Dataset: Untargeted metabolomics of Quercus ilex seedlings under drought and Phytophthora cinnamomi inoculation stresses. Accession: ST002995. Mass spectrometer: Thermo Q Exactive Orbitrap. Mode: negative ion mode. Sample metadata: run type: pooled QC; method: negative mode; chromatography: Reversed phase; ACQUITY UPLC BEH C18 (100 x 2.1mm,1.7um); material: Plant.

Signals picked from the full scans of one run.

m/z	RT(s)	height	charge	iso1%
219.1235	248	1.1e6	1	14
285.1342	248	5.3e6	1	15
177.0192	248	3.7e6	1	11
542.0334	248	1.1e6	2	73
112.9815	248	2.0e6	-	-
860.0810	248	8.3e5	2	85
285.0614	249	5.6e6	1	14
382.1141	250	3.0e6	1	20
175.0610	250	1.8e6	1	7
447.1636	250	1.0e6	1	17
567.0963	250	2.0e6	1	28
527.1400	251	1.7e6	1	25
551.0805	251	1.7e6	1	30
445.1349	251	1.4e6	1	25
417.1400	251	9.0e5	1	22
165.0191	251	1.7e6	1	11
511.1087	251	1.4e6	1	25
489.0804	251	1.2e6	1	23
822.0996	251	7.8e5	2	89
451.2183	252	1.8e6	1	23
827.1225	252	1.2e6	1	37
541.1689	252	1.7e6	1	25
467.0358	252	1.6e6	2	43
511.1791	252	1.3e6	1	27
392.0383	253	1.2e6	2	33
177.0191	253	1.1e6	1	9
179.0348	253	5.8e6	1	10
579.1503	254	4.0e6	1	35
647.1978	254	3.4e6	1	35
175.0974	254	9.0e5	-	-
425.1452	254	2.6e6	1	23
100.9335	254	1.7e6	-	-
523.1663	254	1.6e6	1	23
860.0814	254	1.6e6	2	81
650.0726	254	8.8e5	2	82
299.0405	254	8.5e5	1	18
449.1087	254	2.6e6	1	25
677.2079	254	8.1e5	1	36
495.1144	255	9.9e5	1	28
409.0596	255	1.7e6	1	20
535.0856	255	9.7e5	1	24
391.1243	255	3.4e6	1	18
101.0242	255	9.8e5	-	-
325.0926	256	4.6e6	-	-
175.0610	256	1.8e6	1	8
143.0348	256	9.6e5	-	-
449.2027	256	8.0e5	1	30
501.1826	256	2.2e6	1	26
453.0673	256	1.8e6	1	22
954.0975	256	9.9e5	2	92
483.1141	257	4.1e6	1	23
453.1189	257	1.8e6	1	23
307.0093	257	1.0e6	1	15
247.0246	257	1.1e6	1	12
784.0757	257	9.7e5	2	83
401.0875	257	2.1e6	1	27
417.1402	257	1.6e6	1	23
686.0649	257	9.5e5	2	72
652.1325	258	1.1e6	-	-
729.1453	258	5.1e6	1	42
384.1450	258	2.0e6	1	21
785.0832	258	1.7e6	2	80
415.1244	258	4.5e6	1	20
451.2183	259	1.5e6	1	24
677.2081	259	8.5e5	1	35
355.1032	259	3.2e6	1	17
709.0783	259	3.0e6	2	68
429.1035	259	1.8e6	1	20
436.0879	259	8.0e5	1	16
861.0893	259	1.5e6	2	85
538.0555	259	1.5e6	2	52
576.0529	259	8.7e5	2	44
447.1869	259	7.9e5	1	22
347.0768	260	4.8e6	1	17
261.0878	260	1.0e6	1	16
407.1556	260	8.8e5	1	18
369.0823	260	2.8e6	1	16
593.1297	260	1.8e6	1	33
287.1498	260	1.7e6	1	16
259.0722	260	1.2e6	1	15
395.1918	261	2.2e6	1	20
523.1663	261	3.4e6	1	18
112.9819	261	2.1e6	-	-
508.1005	261	1.4e6	2	51
437.1085	261	1.6e6	1	21
652.6342	261	9.0e5	2	42
503.1767	262	1.5e6	1	25
469.0046	262	1.1e6	1	26
407.0980	262	3.2e6	1	19
199.0974	262	1.4e6	1	12
357.1188	262	1.0e6	1	22
431.1192	262	7.7e5	1	22
477.1377	263	2.5e6	1	17
493.1538	263	1.7e6	1	22
415.1372	263	1.0e6	1	16
300.1085	263	3.4e6	1	14
341.1237	263	1.8e6	1	16
89.0243	263	1.3e6	-	-
587.0571	263	1.2e6	2	72
491.1227	263	9.7e5	1	30
675.1113	264	8.6e6	1	38
645.1221	264	4.4e6	1	37
691.1277	264	1.9e6	1	40
613.1116	264	1.7e6	1	34
575.1189	264	1.5e6	-	-
436.0877	264	9.8e5	1	28
635.0886	264	9.2e5	1	34
599.1154	264	7.9e5	1	33
623.1405	264	1.7e6	1	33
471.1505	265	1.9e6	1	28
319.0819	265	4.5e6	1	21
337.0926	265	3.8e6	1	19
241.1080	265	2.1e6	1	16
389.0876	265	8.0e5	-	-
437.0729	265	8.0e5	-	-
739.2241	265	7.8e5	1	42
576.1266	265	3.8e6	2	69
459.1506	265	2.6e6	1	23
229.0690	265	1.6e6	1	9
327.0516	265	9.9e5	-	-
287.0559	265	8.3e5	-	-
487.2184	265	7.9e5	-	-
100.9335	266	2.4e6	-	-
439.1218	266	1.9e6	1	15
423.1060	266	1.7e6	1	16
259.0586	266	1.5e6	-	-
499.0647	266	1.3e6	1	23
403.1241	266	1.1e6	1	19
541.0255	266	3.6e6	2	60
391.1010	266	2.8e6	1	14
215.0349	266	1.6e6	1	15
407.1168	266	1.6e6	1	17
407.1559	266	8.2e5	-	-
541.1923	266	7.8e6	1	27
327.0718	266	3.5e6	1	15
323.0324	266	2.8e6	1	15
587.1977	266	2.1e6	1	28
361.1116	266	2.0e6	1	17
541.2135	266	1.8e6	1	28
571.2027	266	1.6e6	1	34
217.0504	266	1.5e6	1	17
593.1298	266	1.1e6	1	35
639.1691	266	1.1e6	1	30
429.1035	267	1.8e6	1	25
409.1500	267	1.4e6	1	20
663.0621	267	1.1e6	2	78
466.0279	267	1.1e6	2	51
439.1607	267	1.0e6	1	24
403.1606	268	1.1e6	1	22
485.1873	268	9.1e5	1	26
531.1926	268	7.8e6	1	24
467.1191	268	2.2e6	1	25
583.1640	268	1.0e6	1	25
387.1296	268	8.0e5	-	-
599.1797	268	7.6e5	1	21
861.0893	268	2.7e6	2	79
784.0759	268	1.0e6	2	63
551.0387	269	4.2e6	2	54
477.0672	269	3.7e6	1	26
377.1238	269	8.4e5	1	24
335.0770	269	5.6e6	1	19
387.0485	269	3.6e6	1	15
503.1769	269	1.6e6	1	24
403.0643	270	3.4e6	1	19
78.9590	270	2.8e6	-	-
357.0589	270	2.3e6	1	19
617.0492	270	1.4e6	2	65
325.0482	270	1.4e6	1	16
353.1450	270	1.0e6	1	19
435.1293	270	8.4e5	1	28
287.0559	270	8.4e5	1	15
227.0924	270	7.9e5	-	-
469.1712	270	9.2e5	1	31
469.1503	270	8.1e5	1	32
363.1659	270	4.4e6	1	17
447.1506	270	4.0e6	1	23
453.1033	270	8.6e5	1	19
159.0661	270	7.8e5	-	-
429.1399	271	3.6e6	1	22
639.1694	271	8.6e5	1	31
303.0871	271	8.4e5	1	21
541.1922	271	5.4e6	1	27
468.0438	271	3.1e6	2	47
431.1193	271	1.6e6	1	16
587.1978	271	1.5e6	1	27
491.1226	271	7.9e5	-	-
449.2027	272	3.3e6	1	21
395.1919	272	1.9e6	1	19
611.0674	272	1.1e6	2	71
413.1662	272	9.8e5	-	-
499.1607	272	8.2e5	1	34
452.2218	272	1.3e6	1	22
341.1238	272	8.8e5	1	18
391.1010	273	1.3e6	1	15
361.1114	273	1.3e6	1	12
323.0325	273	1.2e6	1	16
508.1006	273	9.6e5	2	47
467.0828	273	1.3e6	1	25
511.2025	273	8.4e5	1	31
112.9817	273	2.2e6	-	-
517.0957	273	1.3e6	1	22
363.1194	273	1.1e6	1	17
435.2232	273	9.6e5	1	22
425.0145	273	8.2e5	1	24
521.1868	273	7.7e5	1	23
465.1223	273	7.7e5	-	-
397.1348	273	8.7e6	1	17
325.0926	273	2.7e6	1	18
547.0857	273	1.6e6	1	26
351.1293	273	1.5e6	1	17
189.0767	273	1.3e6	-	-
543.1926	274	2.3e6	-	-
223.0610	274	1.9e6	1	15
181.0505	274	8.0e5	-	-
151.0399	274	6.8e6	1	10
533.1870	274	3.9e6	1	25
107.0501	274	1.9e6	1	7
553.1536	274	1.4e6	1	24
569.1695	274	1.2e6	1	24
860.0814	274	8.1e5	2	85
382.1140	275	6.6e6	1	18
399.0354	275	1.5e6	1	19
371.0979	275	6.0e6	1	18
379.1605	275	3.1e6	1	17
477.1377	275	2.3e6	1	21
361.0926	275	1.8e6	1	19
471.1717	275	1.5e6	1	19
415.1373	275	1.5e6	1	23
493.1536	275	2.5e6	1	19
865.1980	276	1.8e6	1	54
435.1293	276	5.0e6	1	25
503.1897	276	3.1e6	1	24
519.2053	276	2.9e6	1	24
481.1348	276	1.4e6	1	26
463.1820	276	5.4e6	1	24
373.1500	276	3.3e6	1	17
441.0824	276	1.6e6	1	22
441.1892	276	1.3e6	1	21
337.0926	277	2.9e6	1	18
353.1214	277	9.3e5	1	18
459.1505	277	7.8e5	1	24
285.1342	277	6.5e6	1	15
421.1115	277	1.4e6	-	-
391.1220	277	1.4e6	1	15
239.1287	277	7.8e5	-	-
393.1764	277	2.7e6	1	18
431.1191	277	1.6e6	1	20
265.0752	277	8.8e5	-	-
861.0892	278	6.7e6	2	86
591.1867	278	2.1e6	1	36
199.0974	278	1.7e6	1	11
449.2025	278	1.3e6	-	-
872.0801	278	9.4e5	2	80
879.2143	278	8.1e5	1	49
121.0292	278	7.8e5	-	-
543.1926	278	3.6e6	1	23
157.0504	278	3.0e6	1	7
225.0766	278	2.2e6	1	10
233.1028	278	1.1e6	1	11
387.1294	278	9.1e5	1	19
527.0644	279	2.8e6	2	56
329.0875	279	2.6e6	1	15
834.0721	279	1.6e6	2	67
796.0747	279	1.8e6	2	83
577.1339	279	9.6e5	1	29
784.0759	279	7.9e5	2	78
261.1341	279	8.1e6	1	13
112.9816	279	2.3e6	-	-
395.1918	279	1.9e6	1	18
627.2291	279	1.4e6	1	34
305.1239	279	8.1e5	1	24
453.1763	280	7.8e5	1	26
397.1348	280	3.4e6	1	19
523.1450	281	5.3e6	1	29
409.0596	281	2.4e6	1	21
239.0923	281	7.7e5	-	-
337.0927	281	8.7e6	1	16
401.1450	281	8.0e6	1	20
209.0817	281	7.3e6	1	11
533.1870	281	1.1e6	1	26
221.0817	281	1.0e6	1	13
307.0855	281	4.6e6	1	13
164.9568	281	4.6e6	-	-
373.1500	281	1.7e6	1	17
523.2027	281	9.5e5	1	27
398.0877	281	7.7e5	-	-
447.1505	282	4.3e6	1	21
443.1556	282	2.3e6	1	22
517.1918	282	1.5e6	1	25
407.0981	282	2.6e6	1	23
609.1457	282	1.1e6	1	29
475.1819	282	1.0e6	1	23
521.1866	282	1.0e6	1	22
369.0822	282	8.4e5	1	26
936.0869	283	4.5e6	2	103
393.1764	283	3.1e6	1	19
135.0450	283	1.5e6	1	8
377.1813	283	1.2e6	1	19
521.2030	283	9.1e5	1	31
433.1350	283	8.6e5	1	24
417.1399	283	2.1e6	1	18
413.0698	283	1.1e6	1	19
621.1972	283	9.0e5	1	34
541.1920	283	2.7e6	1	32
627.2290	283	2.7e6	1	33
587.1976	283	1.5e6	1	28
299.0769	283	1.2e6	1	17
431.1191	284	1.8e6	1	20
89.0243	284	1.5e6	-	-
347.1343	284	8.9e5	1	17
395.0955	284	3.1e6	1	19
465.1036	284	2.4e6	1	22
263.0592	284	1.4e6	1	14
441.1012	284	1.1e6	1	25
407.1341	284	9.6e5	-	-
425.0853	284	3.2e6	1	14
385.1137	284	2.6e6	1	18
116.9284	285	6.9e6	-	-
248.9602	285	1.6e6	-	-
561.1397	285	2.7e6	1	30
100.9335	285	2.3e6	-	-
465.1222	285	1.5e6	1	17
525.1975	285	8.3e5	1	30
397.1347	285	7.7e6	1	16
431.1918	285	4.6e6	1	24
189.0767	285	1.7e6	1	9
403.1606	285	1.7e6	1	24
351.1292	285	1.7e6	1	18
449.1064	285	1.1e6	1	15
419.1556	285	1.0e6	1	23
515.1974	286	6.2e6	1	25
407.1092	286	2.6e6	1	21
543.1924	286	1.5e6	1	25
411.1868	286	9.6e5	1	21
373.1499	286	9.2e5	1	22
131.0711	286	7.3e6	-	-
986.0831	286	2.7e6	2	76
729.1455	286	2.6e6	1	40
509.1502	286	9.0e5	1	22
948.0856	287	3.6e6	2	91
521.2024	287	4.2e6	1	31
201.1131	287	1.6e6	1	12
583.2032	287	9.9e5	1	27
343.1393	287	8.7e5	1	20
447.1504	287	8.7e5	1	21
571.2027	287	1.8e6	1	26
567.2088	287	1.6e6	1	31
491.1768	287	1.0e6	1	28
287.0558	288	2.7e6	1	16
523.2028	288	1.6e6	-	-
391.1606	288	1.7e6	1	18
545.2082	289	1.1e6	1	27
199.0586	289	5.6e6	1	7
100.9335	289	2.0e6	-	-
172.0978	289	1.3e6	1	7
229.0479	289	1.7e6	1	6
251.0299	289	1.5e6	-	-
677.0594	290	1.7e6	2	74
427.1816	290	1.4e6	1	24
132.0745	290	5.5e6	1	3
198.9362	290	1.4e6	-	-
659.1978	290	9.0e5	1	33
327.1082	290	1.3e6	1	15
583.1819	291	1.4e6	1	32
403.1606	291	1.2e6	1	20
595.0935	291	8.5e5	1	30
377.1813	291	3.2e6	1	22
541.1922	291	8.2e6	1	29
587.1975	291	3.7e6	1	28
351.1292	291	1.3e6	1	14
405.1297	291	1.2e6	1	25
639.1690	291	1.2e6	1	26
609.1798	291	9.9e5	1	33
363.1657	291	9.1e5	1	20
287.0671	292	6.3e6	1	17
443.1552	292	4.9e6	1	23
375.1656	292	4.7e6	1	19
539.1764	292	4.1e6	1	29
527.1977	292	9.4e5	1	44
609.1090	292	8.8e5	1	27
573.0667	292	7.8e5	1	38
360.1085	292	9.1e5	-	-
116.9283	293	6.7e6	-	-
563.2339	293	1.7e6	1	27
525.2182	293	1.3e6	1	26
444.1298	293	7.7e5	1	40
517.2645	293	5.1e6	1	27
451.2181	293	2.9e6	1	22
448.1819	293	2.8e6	-	-
199.0974	293	2.0e6	1	10
385.1857	293	1.1e6	1	19
483.1151	293	8.6e5	1	22
307.0854	293	8.2e5	-	-
571.2026	293	2.4e6	1	27
517.1376	293	1.3e6	1	34
525.1609	293	1.0e6	1	29
271.1185	293	1.0e6	-	-
275.0196	293	7.8e5	-	-
116.9283	294	6.7e6	-	-
357.1186	294	1.4e6	1	20
